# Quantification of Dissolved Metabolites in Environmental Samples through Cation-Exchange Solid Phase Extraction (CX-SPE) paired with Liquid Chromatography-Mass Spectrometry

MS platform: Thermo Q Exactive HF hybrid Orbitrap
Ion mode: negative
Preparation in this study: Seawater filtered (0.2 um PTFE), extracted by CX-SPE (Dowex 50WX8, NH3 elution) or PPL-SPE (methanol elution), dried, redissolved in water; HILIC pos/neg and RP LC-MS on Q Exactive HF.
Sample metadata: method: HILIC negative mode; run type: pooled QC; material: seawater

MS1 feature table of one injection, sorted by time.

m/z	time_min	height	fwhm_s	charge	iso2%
129.091	5.81	8.6e4	54	-	-
198.954	5.81	4.2e4	16	-	-
172.991	5.83	1.3e5	13	-	-
61.001	5.86	2.0e5	7	-	-
265.148	5.86	6.9e4	73	-	-
292.192	5.86	4.2e4	15	-	-
212.133	5.87	6.4e4	48	-	-
152.071	5.87	4.9e4	95	-	-
223.073	5.87	4.2e4	11	-	-
125.071	5.87	4.0e4	14	-	-
61.037	5.87	3.8e4	9	-	-
94.997	5.89	4.8e4	59	-	-
87.019	5.89	4.4e4	63	-	-
100.960	5.89	3.9e4	10	-	-
381.204	5.90	1.2e5	107	-	-
167.053	5.90	1.2e5	13	-	-
61.017	5.92	1.7e5	7	-	-
212.016	5.92	6.2e4	13	-	-
158.035	5.95	5.1e4	12	-	-
237.090	5.95	4.7e4	6	-	-
227.202	5.97	2.4e5	285	-	-
254.013	5.97	7.6e4	18	-	-
162.959	5.97	4.1e4	61	-	-
108.056	5.98	2.8e5	12	-	-
167.053	5.98	9.9e4	4	-	-
109.051	5.98	8.2e4	9	-	-
138.030	5.98	7.5e4	7	-	-
112.039	5.98	6.1e4	7	-	-
93.045	5.98	6.0e4	24	-	-
326.188	5.98	5.4e4	52	-	-
193.073	5.98	5.2e4	13	-	-
211.074	5.98	5.1e4	24	-	-
154.061	5.98	5.0e4	16	-	-
61.116	6.00	1.4e5	25	-	-
158.046	6.00	1.1e5	7	-	-
146.054	6.00	6.7e4	17	-	-
139.058	6.03	9.8e4	22	-	-
167.053	6.04	1.1e5	14	-	-
113.060	6.06	4.8e4	27	-	-
116.024	6.09	2.8e5	6	-	-
189.078	6.09	2.8e5	18	-	-
108.019	6.09	2.7e5	6	-	-
69.008	6.09	2.2e5	4	-	-
89.013	6.09	2.2e5	5	-	-
162.078	6.09	2.1e5	8	-	-
134.071	6.09	2.1e5	15	-	-
149.046	6.09	2.1e5	20	-	-
97.040	6.09	2.0e5	19	-	-
160.051	6.09	1.9e5	5	-	-
119.060	6.09	1.9e5	6	-	-
79.029	6.09	1.8e5	4	-	-
200.094	6.09	1.6e5	23	-	-
185.083	6.09	1.6e5	18	-	-
135.055	6.09	1.6e5	7	-	-
160.062	6.09	1.6e5	13	-	-
76.987	6.09	1.6e5	9	-	-
161.046	6.09	1.6e5	18	-	-
146.035	6.09	1.5e5	12	-	-
104.024	6.09	1.4e5	5	-	-
183.067	6.09	1.4e5	23	-	-
174.078	6.09	1.4e5	31	-	-
216.089	6.09	1.3e5	24	-	-
119.024	6.09	1.3e5	5	-	-
156.056	6.09	1.2e5	14	-	-
94.040	6.09	1.1e5	15	-	-
151.062	6.09	1.0e5	12	-	-
117.045	6.09	1.0e5	4	-	-
165.077	6.09	1.0e5	20	-	-
137.046	6.09	9.8e4	7	-	-
199.073	6.09	9.7e4	10	-	-
227.105	6.09	9.5e4	5	-	-
187.073	6.09	9.1e4	7	-	-
188.057	6.09	9.0e4	24	-	-
140.046	6.09	8.2e4	17	-	-
176.057	6.09	7.6e4	12	-	-
122.071	6.09	7.5e4	18	-	-
155.035	6.09	7.2e4	11	-	-
243.100	6.09	7.2e4	23	-	-
201.089	6.09	7.0e4	14	-	-
94.004	6.09	6.6e4	9	-	-
229.084	6.09	6.5e4	22	-	-
178.062	6.09	6.5e4	23	-	-
193.073	6.09	6.4e4	6	-	-
159.030	6.09	6.4e4	16	-	-
149.082	6.09	6.2e4	30	-	-
179.093	6.09	6.2e4	9	-	-
131.043	6.09	6.0e4	12	-	-
97.003	6.09	6.0e4	9	-	-
126.030	6.09	5.9e4	10	-	-
197.083	6.09	5.9e4	32	-	-
115.003	6.09	5.7e4	38	-	-
241.085	6.09	5.7e4	9	-	-
112.051	6.09	5.5e4	16	-	-
176.046	6.09	5.4e4	5	-	-
164.065	6.09	5.2e4	11	-	-
187.081	6.09	5.2e4	10	-	-
189.089	6.09	5.1e4	16	-	-
137.071	6.09	5.0e4	19	-	-
215.105	6.09	4.7e4	16	-	-
240.089	6.09	4.7e4	12	-	-
139.061	6.09	4.6e4	13	-	-
134.054	6.09	4.3e4	13	-	-
252.100	6.09	4.2e4	13	-	-
164.057	6.09	3.7e4	20	-	-
172.051	6.09	3.7e4	8	-	-
84.044	6.11	7.5e4	22	-	-
257.240	6.11	4.8e4	45	-	-
83.043	6.11	3.8e4	11	-	-
123.067	6.12	1.9e5	7	-	-
205.007	6.15	5.9e4	38	-	-
78.973	6.17	5.4e4	98	-	-
205.073	6.17	4.5e4	8	-	-
215.068	6.17	3.7e4	7	-	-
193.050	6.18	7.3e4	22	-	-
212.019	6.18	6.1e4	17	-	-
139.998	6.18	4.7e4	7	-	-
109.941	6.18	4.4e4	33	-	-
61.017	6.20	1.6e5	8	-	-
115.050	6.20	4.9e4	36	-	-
255.100	6.20	3.8e4	11	-	-
191.009	6.21	6.2e4	28	-	-
171.102	6.21	5.9e4	103	-	-
149.060	6.21	3.7e4	21	-	-
167.836	6.23	7.9e4	28	-	-
304.203	6.23	4.3e4	15	-	-
304.194	6.23	4.0e4	12	-	-
203.001	6.25	8.3e4	15	-	-
389.047	6.25	8.3e4	16	-	-
118.029	6.25	5.2e4	13	-	-
260.129	6.25	4.3e4	7	-	-
176.094	6.25	4.0e4	32	-	-
202.991	6.26	1.6e5	27	-	-
201.001	6.26	1.5e5	13	-	-
190.073	6.26	1.1e5	5	-	-
188.093	6.26	8.5e4	8	-	-
257.961	6.26	5.7e4	17	-	-
111.019	6.28	2.5e5	25	-	-
61.115	6.28	1.7e5	10	-	-
201.077	6.28	1.1e5	8	-	-
373.968	6.28	1.1e5	14	-	-
61.017	6.28	1.1e5	10	-	-
94.992	6.28	6.0e4	5	-	-
187.073	6.28	5.5e4	5	-	-
215.093	6.28	5.2e4	28	-	-
172.070	6.28	4.5e4	27	-	-
94.963	6.28	4.3e4	16	-	-
199.949	6.28	4.1e4	12	-	-
61.005	6.28	4.0e4	14	-	-
199.061	6.28	3.9e4	4	-	-
310.131	6.28	3.9e4	15	-	-
182.047	6.28	3.7e4	8	-	-
243.062	6.29	5.4e4	12	-	-
422.995	6.31	9.5e4	11	-	-
136.039	6.31	6.4e4	16	-	-
411.091	6.33	2.7e5	15	1	11
182.993	6.33	2.2e5	16	2	-
451.946	6.33	7.1e4	14	-	-
155.988	6.33	4.3e4	8	-	-
203.493	6.33	4.1e4	12	-	-
189.002	6.33	3.7e4	13	-	-
325.185	6.34	2.7e5	273	-	-
79.956	6.34	2.6e5	66	-	-
139.965	6.34	1.9e5	4	-	-
284.981	6.34	8.6e4	5	-	-
239.113	6.34	5.0e4	164	-	-
226.181	6.34	4.6e4	24	-	-
471.943	6.34	3.8e4	11	-	-
169.833	6.36	8.0e4	23	-	-
61.016	6.37	1.6e5	7	-	-
239.140	6.37	1.3e5	160	-	-
261.977	6.37	7.6e4	18	-	-
100.960	6.39	4.0e4	31	-	-
167.053	6.40	1.2e5	19	-	-
99.044	6.42	4.8e4	21	-	-
87.019	6.42	4.1e4	18	-	-
129.091	6.44	8.8e4	74	-	-
258.044	6.44	4.3e4	17	-	-
166.014	6.45	4.7e4	42	-	-
279.039	6.49	5.5e4	22	-	-
61.017	6.50	2.7e5	6	-	-
229.063	6.50	5.1e4	90	-	-
134.059	6.50	5.1e4	17	-	-
211.912	6.52	7.3e4	24	-	-
129.055	6.52	6.5e4	164	-	-
94.931	6.52	4.2e4	12	-	-
226.010	6.53	5.0e4	117	-	-
115.014	6.55	7.8e4	13	-	-
207.050	6.55	3.7e4	13	-	-
197.999	6.56	1.5e5	15	-	-
170.082	6.56	5.9e4	11	-	-
228.205	6.56	3.9e4	15	-	-
421.170	6.56	3.7e4	23	-	-
167.053	6.58	1.2e5	7	-	-
215.128	6.58	3.8e4	12	-	-
76.987	6.60	8.3e4	19	-	-
76.003	6.60	5.6e4	20	-	-
146.035	6.61	2.9e5	4	-	-
178.062	6.61	2.8e5	8	-	-
140.046	6.61	2.8e5	6	-	-
243.100	6.61	2.8e5	4	-	-
203.093	6.61	2.8e5	4	-	-
164.082	6.61	2.7e5	4	-	-
205.073	6.61	2.7e5	4	-	-
110.071	6.61	2.7e5	4	-	-
165.077	6.61	2.6e5	4	-	-
94.004	6.61	2.6e5	8	-	-
117.019	6.61	2.6e5	5	-	-
188.057	6.61	2.6e5	6	-	-
113.035	6.61	2.6e5	4	-	-
237.090	6.61	2.5e5	7	-	-
152.046	6.61	2.5e5	4	-	-
139.050	6.61	2.5e5	4	-	-
178.073	6.61	2.5e5	8	-	-
188.094	6.61	2.4e5	4	-	-
127.050	6.61	2.3e5	4	-	-
72.992	6.61	2.3e5	10	-	-
196.064	6.61	2.3e5	5	-	-
148.952	6.61	2.3e5	227	-	-
137.035	6.61	2.3e5	4	-	-
201.089	6.61	2.2e5	6	-	-
98.035	6.61	2.2e5	4	-	-
141.066	6.61	2.2e5	6	-	-
191.057	6.61	2.2e5	4	-	-
200.057	6.61	2.2e5	6	-	-
193.073	6.61	2.2e5	6	-	-
84.019	6.61	2.1e5	4	-	-
226.108	6.61	2.1e5	16	-	-
94.029	6.61	2.0e5	4	-	-
137.046	6.61	2.0e5	4	-	-
169.052	6.61	2.0e5	5	-	-
61.116	6.61	2.0e5	7	-	-
224.093	6.61	2.0e5	4	-	-
156.056	6.61	1.9e5	4	-	-
182.047	6.61	1.9e5	6	-	-
146.046	6.61	1.8e5	4	-	-
151.051	6.61	1.8e5	5	-	-
150.030	6.61	1.8e5	8	-	-
155.036	6.61	1.8e5	8	-	-
99.055	6.61	1.8e5	4	-	-
164.057	6.61	1.8e5	6	-	-
242.105	6.61	1.8e5	6	-	-
143.034	6.61	1.7e5	8	-	-
115.050	6.61	1.7e5	4	-	-
142.040	6.61	1.7e5	8	-	-
112.051	6.61	1.6e5	5	-	-
89.013	6.61	1.6e5	5	-	-
69.008	6.61	1.6e5	7	-	-
227.057	6.61	1.4e5	4	-	-
189.089	6.61	1.4e5	7	-	-
123.067	6.61	1.4e5	8	-	-
293.176	6.61	1.4e5	123	-	-
137.071	6.61	1.4e5	7	-	-
95.060	6.61	1.3e5	5	-	-
88.003	6.61	1.3e5	4	-	-
126.030	6.61	1.3e5	6	-	-
138.030	6.61	1.3e5	4	-	-
119.034	6.61	1.3e5	6	-	-
168.058	6.61	1.3e5	224	-	-
96.008	6.61	1.3e5	9	-	-
93.019	6.61	1.3e5	5	-	-
197.083	6.61	1.3e5	4	-	-
123.019	6.61	1.2e5	6	-	-
116.034	6.61	1.2e5	15	-	-
84.008	6.61	1.2e5	26	-	-
117.045	6.61	1.2e5	6	-	-
119.060	6.61	1.2e5	8	-	-
125.071	6.61	1.1e5	4	-	-
187.098	6.61	1.1e5	6	-	-
176.057	6.61	1.1e5	7	-	-
93.045	6.61	1.1e5	4	-	-
185.046	6.61	1.0e5	12	-	-
227.093	6.61	1.0e5	53	-	-
112.998	6.61	1.0e5	14	-	-
115.029	6.61	1.0e5	8	-	-
100.003	6.61	8.9e4	5	-	-
87.019	6.61	8.4e4	10	-	-
101.035	6.61	8.1e4	4	-	-
79.029	6.61	8.1e4	12	-	-
110.939	6.61	6.8e4	8	-	-
261.113	6.61	6.7e4	9	-	-
165.041	6.61	6.6e4	8	-	-
199.097	6.61	6.4e4	38	-	-
113.060	6.61	6.2e4	16	-	-
243.088	6.61	5.9e4	42	-	-
328.046	6.63	1.7e5	23	-	-
140.985	6.63	1.2e5	46	-	-
211.276	6.63	6.1e4	14	-	-
136.862	6.63	3.9e4	45	-	-
212.132	6.64	7.2e4	39	-	-
228.070	6.64	5.2e4	68	-	-
393.010	6.64	3.7e4	164	-	-
122.975	6.66	2.8e5	97	-	-
136.991	6.67	8.1e4	98	-	-
227.050	6.67	4.9e4	18	-	-
111.008	6.67	3.9e4	23	-	-
130.086	6.69	2.0e5	14	-	-
194.994	6.69	1.5e5	22	2	-
421.170	6.69	5.8e4	6	-	-
212.236	6.69	3.8e4	9	-	-
167.053	6.74	1.3e5	10	-	-
203.489	6.74	8.3e4	21	-	-
155.035	6.75	5.8e4	9	-	-
84.044	6.75	4.5e4	35	-	-
227.105	6.75	3.9e4	9	-	-
166.014	6.75	3.6e4	15	-	-
141.000	6.79	1.4e5	82	-	-
212.017	6.79	7.3e4	45	-	-
94.962	6.79	4.8e4	121	-	-
135.030	6.80	2.8e5	19	-	-
420.170	6.80	5.9e4	42	-	-
312.172	6.80	4.1e4	18	-	-
158.016	6.80	3.8e4	33	-	-
61.116	6.82	1.8e5	18	-	-
172.970	6.82	4.3e4	23	-	-
419.187	6.83	3.8e4	54	-	-
355.098	6.85	1.2e5	91	-	-
99.044	6.85	4.0e4	15	-	-
79.956	6.87	2.0e5	16	-	-
94.997	6.87	3.9e4	7	-	-
122.024	6.87	3.8e4	15	-	-
207.050	6.87	3.7e4	13	-	-
503.207	6.88	4.4e4	20	-	-
118.050	6.90	4.4e4	28	-	-
61.006	6.90	4.1e4	28	-	-
126.986	6.90	4.0e4	12	-	-
125.899	6.90	3.9e4	24	-	-
214.018	6.91	2.5e5	14	-	-
167.053	6.91	1.3e5	10	-	-
288.058	6.91	7.1e4	46	-	-
313.931	6.91	6.9e4	26	-	-
346.872	6.91	3.6e4	10	-	-
114.019	6.93	1.9e5	26	-	-
211.911	6.93	8.5e4	7	-	-
212.235	6.93	6.0e4	7	-	-
94.930	6.93	5.9e4	7	-	-
242.013	6.93	4.6e4	13	-	-
94.004	6.93	4.3e4	14	-	-
95.028	6.93	3.7e4	8	-	-
105.045	6.94	2.7e5	11	-	-
141.000	6.94	1.5e5	18	-	-
61.018	6.94	1.4e5	4	-	-
156.066	6.94	6.7e4	82	-	-
227.045	6.94	6.1e4	27	-	-
190.002	6.94	4.1e4	19	-	-
172.007	6.96	2.1e5	10	-	-
142.040	6.96	4.6e4	12	-	-
146.054	6.96	4.6e4	12	-	-
109.941	6.96	4.3e4	24	-	-
237.089	6.96	4.1e4	23	-	-
134.046	6.96	3.6e4	13	-	-
114.935	6.98	2.9e5	69	-	-
215.093	6.98	4.0e4	19	-	-
108.995	6.98	3.7e4	141	-	-
117.055	6.98	3.7e4	88	-	-
61.027	6.99	7.9e4	30	-	-
310.130	6.99	4.3e4	44	-	-
366.035	6.99	4.1e4	74	-	-
221.154	7.01	4.5e4	38	-	-
94.040	7.01	4.0e4	7	-	-
171.831	7.01	3.7e4	32	-	-
157.011	7.04	4.8e4	128	-	-
292.104	7.05	5.1e4	49	-	-
94.963	7.08	4.1e4	7	-	-
119.034	7.13	1.0e5	33	-	-
95.984	7.13	4.5e4	10	-	-
144.066	7.13	4.5e4	32	-	-
61.001	7.15	2.4e5	6	-	-
152.986	7.15	1.6e5	10	-	-
131.083	7.15	5.5e4	15	-	-
162.030	7.15	4.3e4	26	-	-
61.027	7.16	4.1e4	9	-	-
149.060	7.18	5.1e4	21	-	-
107.037	7.19	3.9e4	8	-	-
94.040	7.19	3.7e4	17	-	-
122.024	7.19	3.6e4	10	-	-
137.986	7.21	1.9e5	11	-	-
167.053	7.21	1.3e5	34	-	-
193.050	7.21	1.0e5	23	-	-
93.033	7.23	2.2e5	53	-	-
156.943	7.23	7.0e4	43	-	-
203.489	7.23	6.6e4	15	-	-
184.001	7.23	5.4e4	20	-	-
227.040	7.24	5.0e4	14	-	-
93.972	7.24	4.2e4	51	-	-
118.050	7.26	4.9e4	35	-	-
61.996	7.27	2.8e5	25	-	-
166.093	7.27	3.7e4	81	-	-
61.003	7.30	8.0e4	4	-	-
79.029	7.30	5.5e4	13	-	-
209.934	7.30	5.5e4	22	-	-
100.052	7.30	4.4e4	8	-	-
178.062	7.30	4.3e4	19	-	-
123.970	7.32	1.3e5	12	-	-
123.901	7.32	8.7e4	86	-	-
234.921	7.32	3.7e4	13	-	-
147.067	7.33	2.2e5	8	-	-
186.078	7.33	2.2e5	9	-	-
122.035	7.33	2.0e5	17	-	-
90.009	7.33	1.7e5	7	-	-
89.013	7.33	1.1e5	6	-	-
